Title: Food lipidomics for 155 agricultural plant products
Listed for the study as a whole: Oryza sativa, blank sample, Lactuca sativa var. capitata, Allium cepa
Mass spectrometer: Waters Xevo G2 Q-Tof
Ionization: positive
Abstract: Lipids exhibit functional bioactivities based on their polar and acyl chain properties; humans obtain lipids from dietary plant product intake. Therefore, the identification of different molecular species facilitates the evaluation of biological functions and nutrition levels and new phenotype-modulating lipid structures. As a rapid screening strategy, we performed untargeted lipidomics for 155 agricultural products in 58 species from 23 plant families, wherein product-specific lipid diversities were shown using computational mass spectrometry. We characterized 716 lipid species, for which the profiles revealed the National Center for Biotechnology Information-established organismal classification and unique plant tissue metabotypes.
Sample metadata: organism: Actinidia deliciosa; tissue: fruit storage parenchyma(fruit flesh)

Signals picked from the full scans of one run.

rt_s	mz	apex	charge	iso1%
695	188.958	8.1e2	-	-
695	190.958	7.0e2	-	-
695	207.160	3.3e2	-	-
696	169.136	8.9e2	-	-
696	427.378	7.0e2	-	-
696	301.218	4.1e2	-	-
696	156.109	4.1e2	-	-
696	183.152	4.4e2	-	-
697	125.107	4.7e2	-	-
697	167.037	3.5e2	-	-
697	219.177	2.4e2	-	-
697	137.107	3.4e2	-	-
698	156.139	2.5e2	-	-
698	129.103	4.2e2	-	-
698	890.729	3.0e2	1	49
698	171.147	3.0e2	-	-
698	894.772	2.4e2	-	-
699	190.960	6.2e2	-	-
699	1591.458	3.2e2	-	-
699	1591.489	4.0e2	-	-
699	890.701	2.6e2	-	-
700	142.125	4.4e2	-	-
700	392.291	4.5e2	-	-
700	114.093	3.6e2	-	-
701	215.008	6.3e2	-	-
701	279.159	5.0e2	-	-
701	171.152	4.9e2	-	-
701	111.092	7.9e2	-	-
701	190.956	4.8e2	-	-
701	188.951	3.4e2	-	-
702	170.133	9.6e2	-	-
702	301.219	5.3e2	-	-
702	207.160	3.4e2	-	-
702	1592.495	3.0e2	-	-
702	215.018	2.8e2	-	-
702	118.089	2.7e2	-	-
702	450.361	3.1e2	-	-
702	251.185	2.7e2	-	-
703	171.146	4.5e2	-	-
703	1591.458	3.3e2	-	-
